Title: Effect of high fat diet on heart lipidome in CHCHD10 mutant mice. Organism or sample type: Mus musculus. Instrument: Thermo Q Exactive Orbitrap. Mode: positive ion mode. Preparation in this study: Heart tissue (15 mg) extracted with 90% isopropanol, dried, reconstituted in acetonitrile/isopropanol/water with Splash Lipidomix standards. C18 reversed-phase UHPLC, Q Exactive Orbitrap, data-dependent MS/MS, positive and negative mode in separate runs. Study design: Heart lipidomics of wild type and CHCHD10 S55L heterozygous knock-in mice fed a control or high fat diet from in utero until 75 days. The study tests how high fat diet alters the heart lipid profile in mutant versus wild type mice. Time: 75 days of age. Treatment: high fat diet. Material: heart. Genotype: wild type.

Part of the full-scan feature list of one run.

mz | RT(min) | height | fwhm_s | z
1043.7016 | 6.34 | 2.5e7 | 7 | 1
544.3364 | 6.36 | 3.8e7 | 10 | 1
560.3102 | 6.36 | 1.4e7 | 10 | 1
454.2921 | 6.40 | 6.6e7 | 8 | 1
476.2741 | 6.42 | 7.7e6 | 8 | 1
509.3337 | 6.51 | 1.0e7 | 8 | 1
487.3518 | 6.53 | 8.5e7 | 8 | 1
966.6515 | 6.53 | 1.1e7 | 6 | 1
480.3105 | 6.55 | 1.1e8 | 8 | 1
548.3703 | 6.55 | 4.1e7 | 8 | 1
502.2896 | 6.55 | 1.2e7 | 8 | 1
959.6069 | 6.55 | 7.8e6 | 6 | 1
502.3258 | 6.59 | 1.1e7 | 8 | 1
480.3436 | 6.61 | 2.3e8 | 8 | 1
583.3234 | 6.63 | 1.9e7 | 8 | 1
601.3339 | 6.63 | 1.2e7 | 8 | 1
654.3311 | 6.69 | 7.0e7 | 8 | 1
637.3046 | 6.69 | 6.2e7 | 8 | 1
738.4247 | 6.69 | 1.1e7 | 9 | 1
682.3625 | 6.71 | 3.1e7 | 9 | 1
426.3571 | 6.71 | 1.9e7 | 8 | 1
675.2603 | 6.71 | 8.7e6 | 8 | 1
659.2861 | 6.71 | 8.7e6 | 8 | 1
506.3603 | 6.75 | 1.7e7 | 9 | 1
482.3605 | 6.77 | 1.6e7 | 8 | 1
510.3552 | 6.79 | 2.7e7 | 9 | 1
452.3731 | 6.79 | 1.6e7 | 11 | 1
438.2978 | 6.90 | 4.8e7 | 8 | 1
508.3762 | 6.90 | 1.1e7 | 8 | 1
460.2796 | 6.90 | 8.3e6 | 9 | 1
428.3734 | 7.00 | 4.3e7 | 8 | 1
464.3131 | 7.06 | 2.8e7 | 9 | 1
454.3890 | 7.08 | 1.2e8 | 8 | 1
298.3465 | 7.12 | 1.4e7 | 11 | 1
524.3711 | 7.18 | 4.5e7 | 10 | 1
284.3310 | 7.18 | 8.8e6 | 8 | 1
472.3998 | 7.30 | 1.1e7 | 11 | 1
480.4047 | 7.32 | 2.2e7 | 11 | 1
524.3708 | 7.48 | 2.7e9 | 9 | 1
1047.7330 | 7.48 | 3.0e8 | 8 | 1
1069.7150 | 7.48 | 4.7e7 | 12 | 1
482.3239 | 7.48 | 8.3e6 | 9 | 1
550.3859 | 7.56 | 1.5e7 | 8 | 1
546.3521 | 7.58 | 8.9e7 | 16 | 1
562.3260 | 7.58 | 2.4e7 | 16 | 1
482.3239 | 7.79 | 3.4e8 | 9 | 1
963.6395 | 7.79 | 7.4e7 | 8 | 1
985.6214 | 7.79 | 1.5e7 | 10 | 1
464.3132 | 7.79 | 9.7e6 | 9 | 1
520.2801 | 7.79 | 8.1e6 | 13 | 1
504.3055 | 7.87 | 3.1e7 | 14 | 1
508.3767 | 8.07 | 9.2e6 | 10 | 1
538.3870 | 8.31 | 1.0e7 | 11 | 1
885.3674 | 8.37 | 1.4e7 | 8 | 1
902.3941 | 8.37 | 1.1e7 | 8 | 1
466.3291 | 8.49 | 5.1e7 | 11 | 1
456.4047 | 8.49 | 5.1e7 | 9 | 1
482.4201 | 8.49 | 3.4e7 | 9 | 1
488.3107 | 8.49 | 9.8e6 | 11 | 1
925.5205 | 9.51 | 7.8e6 | 11 | 1
925.5203 | 9.82 | 9.9e6 | 11 | 1
338.3410 | 12.45 | 1.2e8 | 10 | 1
675.6749 | 12.47 | 5.6e7 | 10 | 1
828.5525 | 12.67 | 9.8e6 | 18 | 1
878.5680 | 13.04 | 1.6e7 | 12 | 1
804.5523 | 13.24 | 1.1e7 | 12 | 1
778.5367 | 13.55 | 1.3e7 | 13 | 1
854.5672 | 13.67 | 5.7e7 | 12 | 1
780.5514 | 13.67 | 1.9e7 | 13 | 1
804.5516 | 13.95 | 2.5e7 | 30 | 1
868.5223 | 14.19 | 1.9e7 | 17 | -
754.5358 | 14.19 | 1.0e7 | 12 | 1
701.5567 | 14.21 | 1.9e7 | 12 | 1
852.5477 | 14.23 | 7.7e7 | 19 | 1
830.5667 | 14.25 | 2.2e9 | 13 | 1
869.5251 | 14.30 | 1.0e7 | 19 | -
830.6326 | 14.30 | 8.6e6 | 14 | -
876.5563 | 14.42 | 1.2e7 | 13 | 1
599.5017 | 14.42 | 1.2e7 | 13 | 1
780.5515 | 14.44 | 3.1e7 | 21 | 1
812.5199 | 14.50 | 8.6e6 | 12 | 1
902.5725 | 14.56 | 1.9e7 | 13 | 1
625.5175 | 14.56 | 1.6e7 | 12 | 1
885.5462 | 14.56 | 8.1e6 | 12 | 1
804.5516 | 14.57 | 3.4e7 | 13 | 1
907.5280 | 14.57 | 1.1e7 | 13 | 1
762.5048 | 14.57 | 8.7e6 | 12 | 1
730.5362 | 14.61 | 3.6e7 | 14 | 1
880.5826 | 14.63 | 9.3e6 | 11 | 1
792.5520 | 14.79 | 2.3e7 | 13 | 1
856.5821 | 14.85 | 2.9e7 | 14 | 1
806.5674 | 14.91 | 1.2e9 | 14 | 1
828.5484 | 14.91 | 6.0e7 | 13 | 1
844.5228 | 14.93 | 1.4e7 | 14 | 1
878.5724 | 14.98 | 8.3e6 | 12 | 1
601.5178 | 14.98 | 8.3e6 | 12 | 1
854.5640 | 15.00 | 8.6e6 | 16 | 1
832.5821 | 15.06 | 2.1e8 | 14 | 1
788.5209 | 15.08 | 2.0e8 | 13 | 1
756.5519 | 15.08 | 7.9e7 | 23 | 1
780.5522 | 15.08 | 4.1e7 | 14 | 1
818.5664 | 15.08 | 1.3e7 | 17 | 1
810.5014 | 15.10 | 2.4e7 | 14 | 1
689.5577 | 15.16 | 2.9e7 | 10 | 1
856.5825 | 15.31 | 1.6e7 | 15 | 1
804.5488 | 15.33 | 4.9e7 | 15 | 1
820.5225 | 15.33 | 1.0e7 | 15 | 1
814.5722 | 15.35 | 1.1e7 | 13 | 1
782.5678 | 15.37 | 9.6e8 | 14 | 1
570.5461 | 15.39 | 2.0e7 | 13 | 1
847.6013 | 15.41 | 1.1e7 | 13 | 1
768.5527 | 15.47 | 1.5e7 | 13 | 1
882.5983 | 15.51 | 1.0e7 | 13 | 1
747.5159 | 15.53 | 8.9e6 | 12 | 1
575.5023 | 15.55 | 3.3e7 | 12 | 1
764.5427 | 15.55 | 2.2e7 | 10 | 1
531.4069 | 15.55 | 1.3e7 | 21 | 1
769.4981 | 15.55 | 1.3e7 | 12 | 1
794.5672 | 15.70 | 1.6e7 | 17 | 1
786.5025 | 15.76 | 9.7e6 | 12 | 1
764.5207 | 15.78 | 6.3e7 | 10 | 1
755.5549 | 15.78 | 3.3e7 | 14 | -
858.5983 | 15.78 | 2.5e7 | 12 | 1
756.5538 | 15.82 | 5.9e7 | 13 | 1
854.5642 | 15.84 | 2.0e7 | 8 | 1
834.5888 | 15.88 | 7.4e7 | 12 | -
790.5369 | 15.88 | 1.8e7 | 10 | 1
744.5518 | 15.88 | 1.8e7 | 12 | 1
844.5243 | 15.91 | 9.5e6 | 31 | 1
828.5490 | 15.93 | 4.8e7 | 30 | 1
806.5680 | 16.01 | 6.4e9 | 15 | 1
570.5462 | 16.09 | 3.6e7 | 10 | 1
806.5049 | 16.09 | 2.8e7 | 15 | 1
759.5869 | 16.11 | 2.0e7 | 11 | 1
770.5671 | 16.16 | 1.3e7 | 17 | 1
832.5823 | 16.18 | 7.7e8 | 12 | 1
740.5207 | 16.18 | 3.7e7 | 10 | 1
928.5889 | 16.18 | 1.9e7 | 12 | 1
651.5334 | 16.18 | 1.3e7 | 12 | 1
911.5602 | 16.18 | 7.5e6 | 10 | 1
854.5638 | 16.24 | 1.6e7 | 12 | 1
772.5260 | 16.26 | 4.0e7 | 10 | 1
706.5365 | 16.36 | 1.0e8 | 13 | 1
725.5553 | 16.37 | 3.4e7 | 9 | 1
703.5739 | 16.43 | 8.0e8 | 10 | 1
858.5986 | 16.43 | 5.7e7 | 10 | 1
858.5263 | 16.47 | 1.4e7 | 10 | 1
836.5416 | 16.51 | 2.9e8 | 11 | 1
738.6457 | 16.51 | 2.0e8 | 11 | 1
732.5526 | 16.51 | 9.6e7 | 24 | 1
737.6397 | 16.53 | 9.5e6 | 10 | -
804.5496 | 16.59 | 2.9e7 | 10 | 1
782.5683 | 16.60 | 5.4e9 | 13 | 1
904.5889 | 16.72 | 3.8e8 | 11 | 1
729.5892 | 16.72 | 5.4e7 | 13 | 1
909.5437 | 16.72 | 8.6e6 | 14 | 1
627.5336 | 16.74 | 3.6e8 | 11 | 1
887.5625 | 16.74 | 1.8e8 | 11 | 1
808.5831 | 16.76 | 2.7e9 | 13 | 1
820.5822 | 16.76 | 1.0e7 | 17 | 1
764.5213 | 16.80 | 1.0e9 | 11 | 1
623.5030 | 16.80 | 1.5e7 | 9 | 1
930.6041 | 16.80 | 1.4e7 | 11 | 1
653.5492 | 16.80 | 1.2e7 | 10 | 1
834.5985 | 16.81 | 1.5e8 | 11 | 1
748.5260 | 16.87 | 9.0e6 | 9 | -
790.5370 | 16.89 | 8.8e8 | 10 | 1
812.5169 | 16.89 | 7.7e6 | 7 | 1
649.5179 | 16.91 | 1.1e7 | 10 | 1
790.5722 | 16.93 | 9.4e8 | 13 | 1
758.5684 | 16.97 | 4.9e9 | 14 | 1
780.5508 | 16.99 | 1.8e7 | 22 | 1
880.5900 | 17.04 | 3.3e7 | 11 | 1
863.5629 | 17.04 | 1.9e7 | 13 | 1
577.5182 | 17.06 | 1.1e8 | 13 | 1
812.5420 | 17.06 | 7.5e7 | 14 | 1
603.5338 | 17.06 | 4.8e7 | 11 | 1
749.5325 | 17.06 | 2.5e7 | 13 | 1
820.5827 | 17.08 | 7.9e7 | 13 | 1
766.5576 | 17.08 | 6.2e7 | 11 | 1
784.5834 | 17.10 | 2.5e9 | 13 | 1
816.5876 | 17.10 | 1.1e8 | 13 | 1
838.5570 | 17.10 | 2.7e7 | 13 | 1
816.5519 | 17.14 | 1.5e7 | 10 | 1
784.6442 | 17.14 | 8.6e6 | 14 | -
705.5892 | 17.24 | 7.8e7 | 9 | 1
796.5812 | 17.25 | 1.3e7 | 11 | 1
762.5037 | 17.27 | 7.7e6 | 9 | 1
792.5884 | 17.29 | 5.9e8 | 11 | 1
740.5213 | 17.29 | 2.3e8 | 10 | 1
788.5461 | 17.33 | 2.4e7 | 10 | 1
830.5657 | 17.33 | 1.2e7 | 14 | 1
818.6032 | 17.35 | 1.0e8 | 10 | 1
808.5832 | 17.37 | 1.9e9 | 11 | 1
603.5339 | 17.37 | 2.9e7 | 22 | 1
720.5525 | 17.37 | 2.1e7 | 10 | 1
860.6154 | 17.37 | 9.0e6 | 29 | 1
766.5374 | 17.39 | 6.2e8 | 11 | 1
625.5186 | 17.39 | 9.8e6 | 10 | 1
753.6124 | 17.43 | 3.9e8 | 11 | 1
